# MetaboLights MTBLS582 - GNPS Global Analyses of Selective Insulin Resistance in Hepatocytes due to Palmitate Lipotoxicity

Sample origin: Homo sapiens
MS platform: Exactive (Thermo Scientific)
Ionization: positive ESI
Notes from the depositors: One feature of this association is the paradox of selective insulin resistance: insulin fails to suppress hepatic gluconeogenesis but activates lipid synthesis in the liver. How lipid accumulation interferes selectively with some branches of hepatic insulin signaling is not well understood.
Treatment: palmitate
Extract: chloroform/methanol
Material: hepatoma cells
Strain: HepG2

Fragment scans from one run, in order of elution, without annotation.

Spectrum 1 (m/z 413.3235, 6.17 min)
171.0047 19 / 189.0157 30 / 301.1406 100 / 413.3226 77

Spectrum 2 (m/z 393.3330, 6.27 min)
89.0604 6 / 149.0232 68 / 150.0267 51 / 151.0282 28 / 217.0180 100

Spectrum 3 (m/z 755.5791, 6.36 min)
86.0973 6 / 146.9817 18 / 184.0736 23 / 301.1408 7 / 365.3018 53 / 413.2663 100 / 572.4733 7 / 726.8825 4

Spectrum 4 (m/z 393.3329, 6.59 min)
89.0601 9 / 149.0233 81 / 150.0270 67 / 151.0282 33 / 217.0183 100

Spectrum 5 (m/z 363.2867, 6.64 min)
89.0604 6 / 90.9773 54 / 158.9641 26 / 164.9206 3 / 321.2401 3 / 363.2868 100

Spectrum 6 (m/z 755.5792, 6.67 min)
80.9676 4 / 86.0971 15 / 92.1053 4 / 146.9814 26 / 184.0735 30 / 301.1405 8 / 365.3022 50 / 413.2658 100 / 550.4884 4 / 572.4714 7

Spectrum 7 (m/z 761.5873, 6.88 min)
86.0971 13 / 125.0001 7 / 184.0733 100 / 185.0769 15

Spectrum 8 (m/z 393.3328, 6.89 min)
89.0603 16 / 149.0233 100 / 150.0266 85 / 151.0284 37 / 168.0364 6 / 207.8893 5 / 217.0181 91 / 281.1687 5 / 352.3077 8

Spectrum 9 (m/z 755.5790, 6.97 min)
86.0971 12 / 146.9818 28 / 184.0734 23 / 301.1407 16 / 365.3028 46 / 413.2663 100 / 550.4857 5 / 572.4719 18

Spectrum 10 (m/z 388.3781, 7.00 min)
89.0603 44 / 109.1016 5 / 116.9683 30 / 133.0859 42 / 135.1166 4 / 177.1128 9 / 195.0353 19 / 247.2427 5 / 265.2521 8 / 309.2784 100

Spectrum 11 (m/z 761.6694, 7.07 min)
86.0970 10 / 124.9999 6 / 184.0733 100 / 185.0772 17

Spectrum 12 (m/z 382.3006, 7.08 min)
85.1023 5 / 89.0602 34 / 133.0857 13 / 147.1681 6 / 149.0868 6 / 171.9610 6 / 178.8569 5 / 219.0576 6 / 382.3002 100

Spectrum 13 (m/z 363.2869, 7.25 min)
89.0603 11 / 90.9773 67 / 149.0233 4 / 158.9640 30 / 226.9509 4 / 321.2414 4 / 363.2870 100

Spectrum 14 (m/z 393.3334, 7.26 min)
89.0600 5 / 149.0234 100 / 150.0267 97 / 151.0284 56 / 169.0380 5 / 217.0182 42 / 329.1754 5 / 393.3324 16

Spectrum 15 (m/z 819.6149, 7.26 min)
116.9681 74 / 118.1237 14 / 152.9891 6 / 195.0359 100 / 259.9340 5 / 307.3109 7 / 308.2944 10 / 325.3204 11 / 412.2939 5 / 589.5621 8

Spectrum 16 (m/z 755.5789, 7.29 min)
86.0971 28 / 146.9817 100 / 184.0742 27 / 301.1410 13 / 365.3012 33 / 413.2670 67 / 550.4928 22 / 572.4740 51 / 696.4590 20

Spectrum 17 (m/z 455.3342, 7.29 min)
85.1018 1 / 85.1166 1 / 89.0603 4 / 109.0249 2 / 128.8691 2 / 199.1703 2 / 208.0732 1 / 239.0003 9 / 302.1438 2 / 329.0825 2 / 414.2696 27 / 455.3344 100

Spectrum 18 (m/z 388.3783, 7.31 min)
88.9375 4 / 89.0603 95 / 97.1015 4 / 101.0602 4 / 116.9683 100 / 129.0546 8 / 133.0858 62 / 147.0651 16 / 152.9887 6 / 177.1118 18 / 195.0361 74 / 244.2521 4 / 247.2422 7 / 265.2545 16 / 283.2634 5 / 309.2783 38 / 371.2281 5

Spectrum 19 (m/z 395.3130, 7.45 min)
118.9160 3 / 128.8253 3 / 327.2260 22 / 395.3116 100

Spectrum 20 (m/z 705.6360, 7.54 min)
86.0971 8 / 125.0000 4 / 184.0733 100 / 185.0771 15 / 705.6382 38

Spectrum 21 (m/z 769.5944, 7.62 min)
184.0720 4 / 301.1410 18 / 379.3182 43 / 413.2657 100

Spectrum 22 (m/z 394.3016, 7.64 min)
87.0447 22 / 108.0251 6 / 110.0219 6 / 146.1198 6 / 149.0238 40 / 150.0271 40 / 151.0282 41 / 152.0310 22 / 167.0345 7 / 169.0373 7 / 176.0554 5 / 282.1744 9 / 394.3007 100

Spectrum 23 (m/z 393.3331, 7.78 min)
149.0233 98 / 150.0266 100 / 151.0282 49 / 167.0332 7 / 168.0370 6 / 217.0181 36 / 281.1729 12

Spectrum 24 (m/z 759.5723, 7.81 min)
86.0970 10 / 124.9998 5 / 184.0733 100 / 185.0769 13

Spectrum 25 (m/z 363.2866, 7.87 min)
89.0604 7 / 90.9772 71 / 158.9639 36 / 164.9207 3 / 294.8775 3 / 321.2406 7 / 363.2867 100

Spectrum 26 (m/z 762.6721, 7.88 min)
78.9609 5 / 86.0969 5 / 90.9771 5 / 184.0733 100 / 185.0773 12 / 186.0782 10 / 201.8693 5

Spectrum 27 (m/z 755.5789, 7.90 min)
86.0969 5 / 146.9817 28 / 184.0734 16 / 301.1403 12 / 365.3027 53 / 413.2661 100 / 550.4886 8 / 572.4716 13

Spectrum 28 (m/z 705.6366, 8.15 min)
86.0970 8 / 124.9999 4 / 184.0732 100 / 185.0770 13 / 705.6380 43

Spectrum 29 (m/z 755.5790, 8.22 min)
86.0970 16 / 146.9818 64 / 184.0737 31 / 293.1283 5 / 293.1664 4 / 299.7722 5 / 301.1419 6 / 365.3024 39 / 413.2659 100 / 550.4896 23 / 572.4732 37 / 696.4619 9

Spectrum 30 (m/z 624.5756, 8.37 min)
90.9772 7 / 92.1053 9 / 158.9641 8 / 216.9228 6 / 222.2691 5 / 226.9515 11 / 260.9789 5 / 307.2803 5 / 307.3108 28 / 308.2918 100 / 309.2980 70 / 323.3052 31 / 324.2905 50 / 324.3144 6 / 325.2897 59 / 325.3273 30 / 326.3237 26 / 341.3157 9 / 342.3198 11 / 588.5528 9 / 589.5697 6 / 606.5663 26
